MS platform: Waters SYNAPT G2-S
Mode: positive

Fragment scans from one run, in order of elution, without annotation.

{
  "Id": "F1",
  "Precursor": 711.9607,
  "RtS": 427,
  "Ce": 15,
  "mass": [708.009, 706.952, 706.825, 702.907, 702.342, 699.990, 691.726, 690.293, 651.232, 643.296, 614.287, 603.299, 587.594, 545.300, 535.114, 482.735, 416.243, 340.128, 267.065, 136.077, 115.085, 110.072],
  "int": [554, 567, 621, 797, 540, 439, 419, 527, 566, 594, 479, 439, 999, 439, 472, 500, 479, 506, 412, 634, 648, 601]
}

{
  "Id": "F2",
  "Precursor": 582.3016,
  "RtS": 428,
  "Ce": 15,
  "mass": [582.309, 582.297, 571.296, 567.277, 560.321, 555.247, 547.276, 538.269, 522.927, 518.782, 514.234, 496.127, 490.249, 409.185, 405.227, 284.159, 283.145, 213.125, 195.107, 187.103, 141.066, 129.103],
  "int": [902, 641, 976, 745, 808, 999, 817, 740, 799, 613, 665, 631, 682, 606, 580, 758, 716, 657, 631, 724, 673, 732]
}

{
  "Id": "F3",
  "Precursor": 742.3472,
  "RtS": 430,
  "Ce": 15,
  "mass": [742.346, 734.292, 708.659, 700.895, 698.025, 692.992, 687.285, 661.643, 651.348, 645.305, 637.312, 636.640, 630.646, 504.238, 501.587, 493.250, 449.893, 278.110, 231.124, 199.109, 130.067, 129.103],
  "int": [999, 162, 214, 139, 152, 147, 146, 181, 150, 181, 135, 210, 171, 164, 244, 160, 152, 179, 307, 210, 173, 329]
}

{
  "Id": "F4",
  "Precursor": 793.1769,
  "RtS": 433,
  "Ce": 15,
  "mass": [780.409, 777.144, 764.768, 763.765, 763.200, 762.326, 753.886, 752.614, 749.390, 726.785, 716.855, 694.768, 644.870, 610.630, 387.145, 226.118, 169.132, 159.076, 144.065, 129.104, 126.059, 112.039],
  "int": [631, 581, 708, 659, 623, 594, 581, 602, 605, 560, 574, 999, 602, 800, 525, 503, 694, 510, 560, 708, 574, 744]
}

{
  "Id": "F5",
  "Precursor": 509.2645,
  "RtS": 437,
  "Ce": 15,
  "mass": [499.267, 490.714, 460.228, 393.748, 392.211, 386.199, 290.151, 267.087, 256.068, 251.101, 242.075, 226.120, 226.112, 197.130, 185.163, 173.133, 140.069, 136.077, 136.068, 129.104, 120.081, 116.072],
  "int": [772, 527, 581, 627, 999, 554, 454, 490, 500, 672, 599, 820, 530, 518, 454, 671, 463, 577, 931, 908, 468, 504]
}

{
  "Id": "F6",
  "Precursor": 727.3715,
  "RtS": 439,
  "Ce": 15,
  "mass": [727.374, 723.005, 717.748, 713.378, 688.639, 672.952, 656.341, 656.028, 656.016, 655.782, 655.687, 655.674, 655.352, 655.339, 649.677, 620.479, 543.731, 527.219, 297.154, 141.102, 137.091, 129.066],
  "int": [999, 302, 310, 533, 354, 306, 336, 344, 497, 280, 510, 313, 659, 561, 359, 408, 280, 280, 579, 518, 363, 321]
}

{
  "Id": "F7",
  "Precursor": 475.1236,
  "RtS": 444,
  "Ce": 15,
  "mass": [475.123, 340.127, 338.101, 338.094, 315.067, 315.057, 306.075, 305.077, 304.071, 297.052, 278.075, 270.082, 258.085, 255.112, 247.052, 237.083, 212.053, 201.062, 194.043, 184.004, 129.101, 120.081],
  "int": [999, 37, 60, 74, 40, 43, 33, 115, 606, 74, 45, 47, 34, 32, 44, 32, 60, 100, 75, 49, 48, 39]
}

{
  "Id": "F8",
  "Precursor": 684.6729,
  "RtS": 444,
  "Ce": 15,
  "mass": [684.667, 652.678, 646.352, 646.339, 646.010, 635.319, 626.666, 623.323, 597.646, 586.993, 580.319, 570.949, 547.693, 511.328, 472.573, 417.717, 365.215, 250.121, 227.103, 208.107, 169.100, 129.102],
  "int": [853, 265, 503, 674, 999, 297, 350, 370, 346, 394, 268, 259, 382, 390, 347, 279, 270, 408, 256, 347, 300, 426]
}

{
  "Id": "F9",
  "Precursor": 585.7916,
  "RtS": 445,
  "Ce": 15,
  "mass": [583.206, 573.371, 571.729, 565.288, 561.903, 543.255, 542.623, 521.509, 509.472, 491.930, 491.659, 401.201, 392.041, 388.169, 317.155, 292.166, 264.137, 259.101, 244.132, 185.056, 129.101, 110.071],
  "int": [685, 561, 580, 752, 628, 573, 580, 885, 599, 561, 999, 552, 646, 628, 647, 542, 742, 723, 615, 913, 961, 704]
}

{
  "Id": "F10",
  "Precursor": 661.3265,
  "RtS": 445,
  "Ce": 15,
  "mass": [661.335, 661.320, 658.333, 656.319, 654.514, 653.693, 642.591, 642.270, 628.700, 606.298, 605.028, 574.745, 572.308, 536.778, 371.153, 313.126, 240.095, 195.114, 155.084, 130.051, 129.103, 115.086],
  "int": [968, 727, 963, 758, 588, 660, 571, 580, 571, 588, 669, 999, 722, 705, 713, 624, 856, 673, 660, 722, 865, 570]
}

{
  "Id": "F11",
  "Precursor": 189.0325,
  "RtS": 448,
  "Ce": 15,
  "mass": [174.072, 173.086, 172.935, 165.068, 154.067, 150.917, 146.060, 145.091, 143.029, 140.987, 136.897, 132.907, 132.901, 132.046, 131.908, 122.973, 118.067, 101.070],
  "int": [470, 253, 241, 229, 253, 193, 999, 516, 253, 248, 180, 273, 173, 249, 180, 903, 229, 385]
}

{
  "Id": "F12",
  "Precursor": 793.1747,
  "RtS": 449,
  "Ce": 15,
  "mass": [789.635, 789.575, 785.350, 784.174, 782.824, 763.360, 763.338, 759.275, 751.350, 732.975, 732.735, 729.312, 710.725, 672.617, 656.898, 632.019, 567.544, 387.154, 316.117, 227.064, 159.077, 129.103],
  "int": [459, 616, 394, 470, 416, 554, 475, 491, 438, 400, 545, 405, 389, 438, 454, 794, 448, 421, 382, 438, 768, 999]
}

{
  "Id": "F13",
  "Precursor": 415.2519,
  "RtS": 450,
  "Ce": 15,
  "mass": [339.726, 333.854, 267.092, 256.071, 256.066, 255.068, 255.063, 252.163, 238.142, 228.122, 227.072, 216.123, 202.110, 193.903, 183.069, 169.042, 159.065, 145.047, 129.104, 123.117, 116.042, 102.091],
  "int": [306, 106, 113, 127, 363, 381, 503, 174, 125, 104, 191, 999, 385, 134, 102, 120, 235, 181, 103, 226, 109, 258]
}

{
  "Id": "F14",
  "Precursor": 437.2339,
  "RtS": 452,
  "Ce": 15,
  "mass": [437.234, 206.085, 155.083],
  "int": [999, 6, 6]
}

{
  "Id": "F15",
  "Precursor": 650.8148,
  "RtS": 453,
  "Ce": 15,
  "mass": [646.312, 644.316, 629.778, 629.271, 626.849, 584.288, 576.891, 572.292, 571.980, 571.967, 571.631, 487.247, 346.128, 346.122, 244.096, 231.098, 203.100, 187.107, 140.070, 129.103, 110.072, 101.071],
  "int": [452, 725, 494, 638, 438, 494, 640, 852, 494, 460, 999, 449, 655, 657, 457, 655, 894, 497, 786, 808, 428, 461]
}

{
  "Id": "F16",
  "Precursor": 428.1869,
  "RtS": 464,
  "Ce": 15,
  "mass": [428.187, 252.103, 250.143, 250.136, 249.127, 248.125, 210.092, 203.052],
  "int": [311, 121, 51, 96, 121, 999, 37, 117]
}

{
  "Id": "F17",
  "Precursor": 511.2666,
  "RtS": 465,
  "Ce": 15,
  "mass": [511.274, 511.261, 507.760, 501.500, 489.993, 479.491, 479.276, 471.002, 468.255, 466.231, 450.981, 415.235, 379.219, 304.191, 287.155, 283.148, 209.089, 159.078, 154.085, 129.102, 115.087, 112.088],
  "int": [661, 999, 317, 334, 760, 593, 372, 292, 296, 309, 326, 321, 330, 305, 489, 338, 310, 434, 376, 539, 426, 405]
}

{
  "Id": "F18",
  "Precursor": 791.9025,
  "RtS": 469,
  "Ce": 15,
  "mass": [791.897, 790.401, 790.220, 790.072, 788.373, 787.246, 786.393, 785.830, 775.364, 771.625, 771.177, 766.369, 765.223, 746.708, 734.609, 710.414, 675.767, 669.661, 514.252, 213.087, 181.131, 110.072],
  "int": [999, 648, 162, 137, 123, 137, 112, 99, 134, 148, 121, 102, 97, 111, 106, 103, 153, 106, 104, 118, 109, 138]
}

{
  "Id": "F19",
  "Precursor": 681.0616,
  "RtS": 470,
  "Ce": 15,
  "mass": [681.057, 678.484, 674.277, 668.089, 663.568, 649.051, 644.695, 643.732, 635.524, 635.509, 633.300, 621.351, 601.643, 600.955, 552.802, 536.648, 418.247, 226.121, 173.093, 129.102, 120.079, 110.073],
  "int": [597, 562, 585, 426, 532, 414, 639, 626, 498, 425, 585, 402, 668, 538, 420, 556, 502, 447, 502, 999, 491, 408]
}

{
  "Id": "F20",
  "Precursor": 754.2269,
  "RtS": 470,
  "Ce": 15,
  "mass": [754.235, 754.224, 751.224, 751.050, 749.008, 747.734, 746.612, 741.999, 736.780, 727.593, 710.279, 680.378, 655.933, 640.293, 626.324, 618.227, 482.433, 425.135, 396.197, 201.087, 129.103, 120.080],
  "int": [279, 999, 208, 442, 208, 254, 248, 221, 236, 198, 211, 257, 260, 394, 218, 208, 193, 198, 193, 196, 543, 258]
}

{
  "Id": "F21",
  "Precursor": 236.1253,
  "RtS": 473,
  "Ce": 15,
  "mass": [236.127, 221.997, 195.894, 195.852, 194.013, 177.151, 177.128, 173.217, 167.920, 162.088, 161.027, 155.089, 151.957, 151.920, 134.893, 132.905, 126.023, 123.089, 120.079, 108.142, 103.991, 100.040],
  "int": [999, 153, 102, 102, 95, 92, 111, 105, 165, 99, 105, 124, 102, 210, 121, 206, 95, 127, 92, 121, 92, 108]
}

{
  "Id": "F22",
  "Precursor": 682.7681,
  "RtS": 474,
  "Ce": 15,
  "mass": [682.773, 678.612, 662.344, 657.921, 655.944, 650.326, 647.746, 644.128, 638.070, 636.070, 593.730, 581.975, 581.292, 580.316, 575.771, 466.898, 441.233, 440.143, 240.095, 136.078, 129.102, 120.081],
  "int": [999, 95, 87, 71, 86, 99, 88, 65, 71, 93, 82, 90, 68, 107, 65, 102, 65, 65, 69, 82, 113, 116]
}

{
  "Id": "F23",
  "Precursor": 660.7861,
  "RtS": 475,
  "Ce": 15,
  "mass": [658.740, 658.531, 657.140, 655.926, 654.608, 645.999, 640.768, 640.289, 625.305, 621.542, 598.996, 556.265, 538.236, 508.210, 454.101, 346.689, 314.132, 243.096, 213.086, 188.069, 129.102, 102.055],
  "int": [999, 381, 435, 575, 457, 457, 559, 430, 693, 387, 462, 381, 412, 400, 494, 457, 519, 521, 440, 381, 612, 398]
}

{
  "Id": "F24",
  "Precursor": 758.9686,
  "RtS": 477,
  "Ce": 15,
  "mass": [757.363, 755.339, 749.954, 749.831, 749.749, 745.047, 737.359, 732.104, 728.549, 726.147, 714.853, 704.127, 695.331, 674.277, 672.028, 647.388, 628.032, 623.387, 313.153, 171.079, 129.104, 110.070],
  "int": [464, 386, 381, 443, 654, 433, 999, 417, 515, 664, 541, 515, 489, 469, 386, 448, 489, 397, 407, 598, 808, 386]
}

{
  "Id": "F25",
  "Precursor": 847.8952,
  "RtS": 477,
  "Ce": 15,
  "mass": [847.891, 845.518, 845.181, 840.592, 827.326, 825.382, 824.484, 815.681, 814.804, 814.090, 798.378, 792.645, 787.149, 760.357, 760.284, 696.683, 675.824, 629.809, 540.311, 537.299, 226.119, 129.102],
  "int": [999, 66, 63, 73, 70, 82, 62, 64, 59, 67, 57, 97, 57, 57, 69, 57, 71, 67, 87, 58, 206, 153]
}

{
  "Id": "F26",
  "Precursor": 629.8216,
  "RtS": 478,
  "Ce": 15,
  "mass": [629.821, 624.627, 622.316, 617.286, 592.270, 564.806, 564.301, 516.275, 515.778, 478.946, 471.247, 467.251, 453.865, 443.738, 381.208, 270.142, 269.041, 255.149, 252.132, 155.087, 110.072, 102.057],
  "int": [441, 206, 283, 230, 236, 319, 215, 625, 999, 343, 194, 277, 203, 197, 224, 262, 200, 245, 260, 226, 355, 221]
}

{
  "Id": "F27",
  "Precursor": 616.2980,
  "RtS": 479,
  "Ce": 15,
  "mass": [616.296, 613.898, 611.599, 609.581, 606.296, 595.609, 587.284, 581.744, 573.636, 540.711, 531.220, 528.773, 520.282, 520.246, 493.236, 377.122, 371.190, 316.011, 206.087, 159.111, 136.075, 129.102],
  "int": [769, 609, 615, 437, 536, 609, 999, 463, 490, 549, 503, 549, 503, 457, 404, 430, 536, 417, 529, 450, 410, 404]
}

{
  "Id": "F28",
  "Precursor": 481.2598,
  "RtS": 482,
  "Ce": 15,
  "mass": [481.260, 110.072],
  "int": [999, 6]
}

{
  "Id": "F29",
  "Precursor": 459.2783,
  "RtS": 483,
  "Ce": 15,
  "mass": [445.245, 386.175, 354.682, 311.149, 296.925, 285.076, 279.821, 256.099, 255.110, 225.166, 193.063, 167.037, 157.099, 156.114, 139.086, 133.085, 132.081, 129.106, 129.101, 126.054, 116.069, 110.071],
  "int": [517, 421, 368, 535, 377, 999, 473, 639, 412, 421, 421, 508, 570, 386, 438, 561, 359, 426, 695, 386, 393, 586]
}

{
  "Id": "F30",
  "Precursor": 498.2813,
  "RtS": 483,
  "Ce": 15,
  "mass": [475.236, 462.765, 458.270, 441.219, 407.202, 402.695, 359.699, 358.303, 350.225, 342.309, 339.049, 325.871, 314.171, 281.157, 193.143, 180.138, 159.080, 149.070, 130.067, 129.102, 129.064, 120.080],
  "int": [594, 476, 468, 666, 539, 412, 547, 404, 412, 420, 412, 476, 610, 404, 420, 507, 579, 555, 457, 950, 436, 999]
}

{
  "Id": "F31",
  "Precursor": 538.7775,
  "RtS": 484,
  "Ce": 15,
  "mass": [502.781, 481.257, 473.264, 473.013, 459.065, 443.216, 436.253, 414.888, 388.189, 379.179, 344.125, 322.170, 257.127, 229.135, 181.103, 178.096, 130.067, 129.104, 125.105, 120.083, 112.039, 110.069],
  "int": [627, 611, 660, 999, 503, 619, 520, 834, 537, 503, 487, 503, 829, 603, 429, 545, 503, 933, 429, 694, 479, 503]
}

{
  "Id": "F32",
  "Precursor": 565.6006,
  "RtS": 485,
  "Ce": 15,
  "mass": [554.280, 513.732, 507.256, 504.250, 463.216, 400.726, 340.147, 339.972, 308.299, 307.230, 291.062, 253.133, 224.095, 213.088, 185.091, 140.083, 137.082, 129.102, 120.080, 116.072, 112.087, 110.073],
  "int": [257, 307, 304, 403, 454, 270, 371, 261, 298, 298, 348, 408, 325, 266, 380, 293, 325, 999, 376, 261, 266, 280]
}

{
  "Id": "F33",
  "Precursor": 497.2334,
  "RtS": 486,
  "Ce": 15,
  "mass": [497.232, 480.725, 479.565, 468.211, 434.911, 433.190, 420.882, 419.098, 393.207, 365.131, 362.684, 353.129, 339.683, 243.187, 192.119, 149.072, 148.005, 141.069, 130.049, 120.082, 115.090, 110.071],
  "int": [999, 45, 47, 52, 79, 46, 45, 49, 57, 49, 73, 49, 47, 49, 66, 62, 48, 47, 156, 126, 45, 124]
}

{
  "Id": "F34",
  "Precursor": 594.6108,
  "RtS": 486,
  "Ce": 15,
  "mass": [591.919, 582.595, 574.633, 568.556, 561.165, 527.732, 524.653, 480.720, 440.157, 425.920, 402.996, 396.204, 379.098, 294.180, 245.088, 227.102, 213.085, 130.088, 127.055, 120.083, 112.088, 110.072],
  "int": [572, 590, 690, 608, 518, 608, 999, 663, 808, 599, 636, 636, 554, 636, 599, 790, 533, 608, 590, 590, 590, 726]
}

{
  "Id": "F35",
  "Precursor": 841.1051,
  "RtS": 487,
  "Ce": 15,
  "mass": [836.830, 836.077, 830.842, 829.883, 825.453, 824.459, 824.441, 793.920, 777.684, 773.628, 760.812, 726.521, 708.378, 703.137, 615.628, 418.211, 417.220, 417.212, 283.143, 268.163, 155.082, 129.104],
  "int": [430, 383, 302, 403, 621, 308, 401, 520, 285, 282, 322, 423, 999, 319, 346, 291, 700, 843, 292, 524, 346, 296]
}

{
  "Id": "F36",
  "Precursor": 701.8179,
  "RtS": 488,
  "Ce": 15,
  "mass": [688.291, 687.563, 686.341, 673.842, 673.315, 671.783, 651.307, 648.761, 648.659, 630.297, 619.837, 606.728, 604.524, 602.235, 598.232, 585.651, 576.815, 564.256, 361.387, 169.099, 129.103, 126.056],
  "int": [464, 884, 814, 491, 448, 491, 589, 479, 436, 436, 473, 639, 436, 436, 448, 448, 522, 442, 442, 444, 999, 473]
}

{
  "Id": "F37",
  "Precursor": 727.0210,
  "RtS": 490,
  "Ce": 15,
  "mass": [721.333, 721.026, 720.342, 718.719, 713.693, 712.488, 693.799, 679.305, 640.847, 621.350, 621.332, 620.851, 518.260, 487.273, 472.167, 429.159, 344.109, 173.093, 136.075, 129.106, 129.101, 114.055],
  "int": [432, 375, 396, 375, 408, 379, 437, 483, 553, 418, 367, 476, 408, 577, 999, 413, 824, 423, 547, 511, 499, 387]
}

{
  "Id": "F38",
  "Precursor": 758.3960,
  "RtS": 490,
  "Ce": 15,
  "mass": [758.387, 756.690, 750.714, 741.976, 733.352, 733.028, 728.698, 727.725, 724.331, 719.332, 718.368, 718.001, 687.273, 683.836, 652.222, 651.396, 644.936, 638.948, 634.595, 514.191, 468.230, 331.173],
  "int": [999, 230, 352, 330, 271, 259, 390, 233, 242, 338, 230, 247, 219, 207, 233, 230, 227, 210, 341, 222, 256, 318]
}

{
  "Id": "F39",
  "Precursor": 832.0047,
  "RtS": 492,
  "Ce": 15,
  "mass": [827.335, 826.226, 818.855, 816.363, 815.600, 801.810, 788.027, 775.907, 770.274, 764.688, 751.691, 749.338, 729.101, 710.238, 706.678, 699.224, 683.649, 667.947, 559.747, 531.799, 337.804, 129.102],
  "int": [677, 530, 569, 555, 546, 654, 607, 546, 654, 615, 569, 723, 684, 515, 515, 592, 515, 753, 515, 630, 938, 999]
}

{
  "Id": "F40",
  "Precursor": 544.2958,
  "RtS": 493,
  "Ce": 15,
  "mass": [538.227, 532.781, 531.627, 523.789, 523.217, 520.225, 515.754, 503.282, 237.130, 235.121, 198.129, 183.146, 178.135, 175.084, 174.094, 173.127, 144.078, 136.074, 130.065, 129.100, 120.082, 115.087],
  "int": [571, 553, 796, 590, 890, 609, 646, 599, 815, 646, 581, 618, 553, 604, 581, 675, 999, 566, 628, 928, 782, 765]
}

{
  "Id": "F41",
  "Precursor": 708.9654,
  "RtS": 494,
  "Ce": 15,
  "mass": [703.769, 700.700, 693.318, 683.371, 665.824, 662.128, 658.347, 657.832, 650.671, 649.295, 640.302, 638.303, 584.306, 577.461, 557.229, 389.237, 254.119, 212.102, 136.075, 129.104, 110.072, 110.069],
  "int": [628, 320, 327, 388, 420, 381, 293, 374, 370, 343, 374, 308, 435, 370, 373, 324, 324, 405, 918, 397, 999, 311]
}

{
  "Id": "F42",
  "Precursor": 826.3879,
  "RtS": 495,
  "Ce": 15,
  "mass": [821.444, 816.382, 815.895, 815.369, 812.673, 812.326, 811.336, 807.879, 801.540, 798.513, 779.584, 774.321, 773.377, 770.102, 707.240, 653.358, 653.340, 588.850, 513.210, 457.242, 136.074, 110.071],
  "int": [672, 961, 629, 650, 607, 766, 730, 809, 600, 730, 862, 781, 650, 846, 607, 822, 999, 629, 643, 607, 600, 611]
}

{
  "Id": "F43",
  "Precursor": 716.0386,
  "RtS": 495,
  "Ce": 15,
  "mass": [714.099, 711.521, 709.907, 707.504, 704.338, 698.076, 696.066, 695.343, 693.625, 680.623, 647.653, 619.321, 606.761, 547.506, 533.241, 507.191, 439.121, 203.973, 195.076, 167.083, 136.075, 115.088],
  "int": [555, 999, 637, 432, 409, 619, 602, 584, 432, 432, 467, 432, 485, 415, 432, 409, 397, 479, 835, 437, 935, 456]
}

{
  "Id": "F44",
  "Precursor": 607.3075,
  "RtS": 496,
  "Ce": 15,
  "mass": [607.312, 604.510, 596.294, 593.270, 589.089, 579.235, 561.993, 552.247, 539.799, 498.304, 478.747, 322.185, 276.129, 235.120, 231.044, 209.105, 183.148, 157.097, 157.058, 156.073, 136.077, 110.072],
  "int": [392, 478, 217, 308, 354, 311, 214, 264, 237, 228, 237, 274, 227, 247, 545, 263, 234, 344, 267, 257, 320, 999]
}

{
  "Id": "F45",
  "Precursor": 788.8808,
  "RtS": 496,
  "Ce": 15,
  "mass": [788.884, 786.399, 785.693, 784.090, 782.356, 781.375, 773.904, 773.340, 770.178, 769.300, 738.022, 735.976, 730.698, 720.008, 659.606, 650.961, 629.303, 440.916, 260.134, 201.084, 177.115, 129.103],
  "int": [999, 42, 46, 47, 43, 56, 47, 52, 50, 45, 42, 41, 45, 41, 52, 49, 45, 44, 62, 42, 43, 190]
}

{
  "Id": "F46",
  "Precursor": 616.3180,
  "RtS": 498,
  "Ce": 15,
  "mass": [616.317, 612.838, 596.298, 575.320, 565.270, 556.054, 546.440, 520.918, 519.798, 503.571, 495.247, 481.223, 471.271, 373.164, 298.139, 184.093, 129.103, 119.049, 115.087, 112.089, 111.054, 110.070],
  "int": [672, 913, 653, 692, 815, 759, 730, 739, 720, 672, 826, 672, 739, 960, 999, 788, 970, 671, 741, 826, 653, 893]
}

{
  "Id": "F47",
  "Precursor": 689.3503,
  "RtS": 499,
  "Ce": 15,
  "mass": [689.356, 683.311, 677.279, 671.292, 661.147, 660.333, 655.558, 638.330, 626.309, 617.312, 616.644, 600.302, 560.799, 539.615, 520.089, 485.711, 357.155, 338.109, 220.111, 183.112, 129.105, 120.082],
  "int": [641, 255, 257, 336, 258, 455, 261, 251, 312, 326, 319, 279, 268, 255, 258, 336, 323, 343, 245, 251, 363, 999]
}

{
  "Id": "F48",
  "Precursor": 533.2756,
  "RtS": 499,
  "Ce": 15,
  "mass": [519.280, 500.264, 483.503, 457.138, 446.259, 387.199, 361.000, 303.182, 291.177, 268.143, 230.777, 220.027, 212.104, 211.116, 195.117, 181.067, 176.156, 173.091, 131.081, 129.102, 120.081, 110.071],
  "int": [607, 840, 570, 668, 765, 579, 783, 579, 681, 703, 598, 560, 616, 663, 986, 681, 999, 579, 574, 803, 840, 703]
}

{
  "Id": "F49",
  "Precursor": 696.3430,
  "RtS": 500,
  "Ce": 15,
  "mass": [696.335, 694.354, 683.351, 683.249, 673.519, 671.660, 667.846, 665.743, 655.261, 651.318, 648.911, 646.622, 637.985, 634.660, 630.747, 623.235, 621.623, 592.994, 192.078, 136.075, 120.081, 110.071],
  "int": [903, 800, 447, 586, 999, 483, 619, 407, 451, 820, 608, 413, 440, 423, 912, 396, 472, 934, 413, 456, 742, 397]
}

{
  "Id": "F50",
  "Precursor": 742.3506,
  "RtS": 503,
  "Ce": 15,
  "mass": [738.810, 738.358, 736.352, 713.331, 701.344, 682.341, 678.944, 670.828, 667.568, 662.321, 661.991, 650.499, 636.977, 636.638, 632.314, 609.642, 593.302, 525.269, 513.247, 136.077, 129.102, 110.073],
  "int": [570, 510, 579, 478, 548, 565, 483, 972, 739, 999, 587, 597, 596, 716, 723, 516, 841, 475, 517, 472, 521, 510]
}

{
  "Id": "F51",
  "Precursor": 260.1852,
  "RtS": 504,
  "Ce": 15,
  "mass": [245.954, 236.991, 235.099, 206.084, 200.923, 193.097, 183.916, 182.093, 178.932, 178.074, 175.074, 173.033, 172.858, 158.101, 144.103, 133.911, 129.075, 120.954, 120.055, 113.067, 111.894, 111.028],
  "int": [599, 899, 549, 799, 499, 649, 589, 500, 799, 549, 549, 599, 500, 747, 999, 824, 983, 500, 549, 599, 590, 649]
}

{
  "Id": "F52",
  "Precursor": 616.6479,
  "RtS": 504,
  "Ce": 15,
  "mass": [616.642, 615.064, 613.328, 609.240, 583.537, 581.641, 574.772, 573.518, 570.309, 520.237, 504.913, 479.379, 444.695, 406.152, 399.741, 276.090, 236.108, 186.103, 169.095, 145.101, 120.081, 102.057],
  "int": [552, 510, 769, 573, 964, 839, 643, 580, 503, 643, 580, 482, 580, 645, 531, 503, 482, 517, 496, 503, 999, 850]
}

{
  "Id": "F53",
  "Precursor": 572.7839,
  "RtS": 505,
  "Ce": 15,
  "mass": [572.778, 569.503, 547.043, 546.787, 543.790, 519.798, 504.987, 499.575, 488.768, 460.189, 443.163, 435.720, 422.193, 398.733, 327.166, 230.149, 196.112, 185.092, 136.076, 129.102, 120.081, 110.072],
  "int": [999, 403, 531, 489, 525, 562, 788, 422, 397, 385, 462, 415, 477, 458, 391, 482, 525, 433, 509, 910, 574, 537]
}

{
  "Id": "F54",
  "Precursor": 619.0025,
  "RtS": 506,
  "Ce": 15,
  "mass": [619.009, 618.995, 614.357, 613.869, 613.665, 610.130, 587.620, 579.753, 568.815, 558.226, 551.936, 530.639, 529.284, 454.787, 280.166, 269.231, 173.129, 171.114, 165.105, 129.103, 102.055, 101.071],
  "int": [999, 444, 133, 210, 120, 166, 275, 114, 143, 123, 132, 114, 140, 129, 150, 122, 143, 120, 110, 285, 190, 132]
}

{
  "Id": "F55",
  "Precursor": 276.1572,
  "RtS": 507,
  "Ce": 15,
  "mass": [265.081, 263.078, 263.071, 263.066, 247.074, 237.088, 236.080, 207.077, 205.109, 201.047, 191.084, 190.074, 189.073, 189.067, 183.037, 179.087, 178.077, 173.050, 171.033, 152.064, 128.062, 114.103],
  "int": [150, 58, 88, 67, 81, 54, 61, 84, 65, 999, 70, 74, 92, 130, 92, 59, 126, 76, 62, 77, 82, 51]
}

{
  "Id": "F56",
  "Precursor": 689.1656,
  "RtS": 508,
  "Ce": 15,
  "mass": [686.303, 686.040, 684.749, 668.090, 667.551, 661.305, 639.868, 621.345, 601.722, 578.278, 568.218, 556.252, 513.138, 513.125, 477.830, 433.210, 337.112, 337.104, 216.133, 129.103, 111.054, 110.070],
  "int": [528, 484, 503, 662, 668, 543, 528, 639, 516, 611, 598, 522, 895, 931, 585, 598, 540, 706, 539, 999, 490, 568]
}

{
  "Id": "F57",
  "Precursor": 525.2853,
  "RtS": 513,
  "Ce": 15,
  "mass": [525.286],
  "int": [999]
}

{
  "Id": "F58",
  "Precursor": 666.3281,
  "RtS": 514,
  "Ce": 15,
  "mass": [666.329, 662.357, 661.981, 661.669, 661.319, 660.988, 660.659, 660.643, 653.611, 653.137, 637.300, 629.226, 608.310, 603.650, 591.764, 552.265, 468.232, 438.236, 195.087, 167.081, 120.081, 110.072],
  "int": [999, 68, 61, 71, 128, 383, 160, 86, 64, 64, 76, 58, 72, 86, 65, 59, 81, 67, 83, 65, 193, 57]
}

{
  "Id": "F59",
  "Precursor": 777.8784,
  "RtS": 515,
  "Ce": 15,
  "mass": [777.882, 775.866, 773.640, 766.391, 760.879, 745.365, 730.625, 712.687, 697.050, 681.925, 677.587, 643.346, 387.152, 316.112, 288.114, 245.076, 227.065, 201.123, 187.070, 143.119, 129.104, 129.064],
  "int": [630, 269, 316, 262, 284, 264, 421, 252, 531, 252, 252, 262, 580, 595, 265, 999, 969, 269, 349, 252, 534, 284]
}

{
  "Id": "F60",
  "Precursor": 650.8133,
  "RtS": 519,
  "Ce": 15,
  "mass": [648.889, 646.309, 621.792, 605.328, 602.218, 593.285, 580.639, 574.618, 571.636, 539.759, 515.266, 487.234, 481.256, 463.950, 231.095, 203.106, 203.100, 187.107, 159.090, 141.066, 140.072, 129.102],
  "int": [530, 469, 438, 519, 402, 866, 586, 479, 999, 474, 392, 494, 408, 402, 400, 756, 649, 438, 610, 650, 951, 448]
}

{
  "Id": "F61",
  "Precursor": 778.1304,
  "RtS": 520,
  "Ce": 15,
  "mass": [778.134, 776.024, 775.347, 775.333, 773.913, 766.863, 764.288, 762.453, 762.392, 759.348, 758.347, 753.052, 744.041, 736.001, 732.615, 727.513, 722.188, 664.131, 637.282, 626.288, 617.562, 399.794],
  "int": [802, 479, 386, 519, 436, 413, 413, 525, 417, 479, 999, 413, 586, 483, 577, 479, 727, 535, 384, 460, 479, 375]
}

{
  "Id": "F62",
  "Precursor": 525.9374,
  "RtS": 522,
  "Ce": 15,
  "mass": [519.094, 515.787, 477.322, 464.974, 464.673, 361.214, 359.205, 346.226, 320.155, 272.171, 271.060, 252.105, 249.874, 237.137, 226.118, 167.080, 141.103, 136.079, 129.102, 127.090, 120.079, 101.074],
  "int": [734, 353, 547, 796, 596, 346, 346, 402, 464, 374, 999, 381, 415, 464, 415, 374, 436, 367, 636, 429, 611, 367]
}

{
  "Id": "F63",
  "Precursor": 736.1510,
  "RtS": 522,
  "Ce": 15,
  "mass": [734.143, 727.879, 726.091, 725.127, 722.036, 718.008, 717.204, 715.984, 708.659, 695.397, 692.679, 679.768, 665.797, 662.611, 643.993, 606.536, 340.199, 169.102, 155.081, 136.077, 129.103, 110.070],
  "int": [382, 387, 506, 470, 379, 351, 387, 630, 423, 457, 434, 418, 372, 387, 372, 356, 423, 444, 584, 454, 999, 880]
}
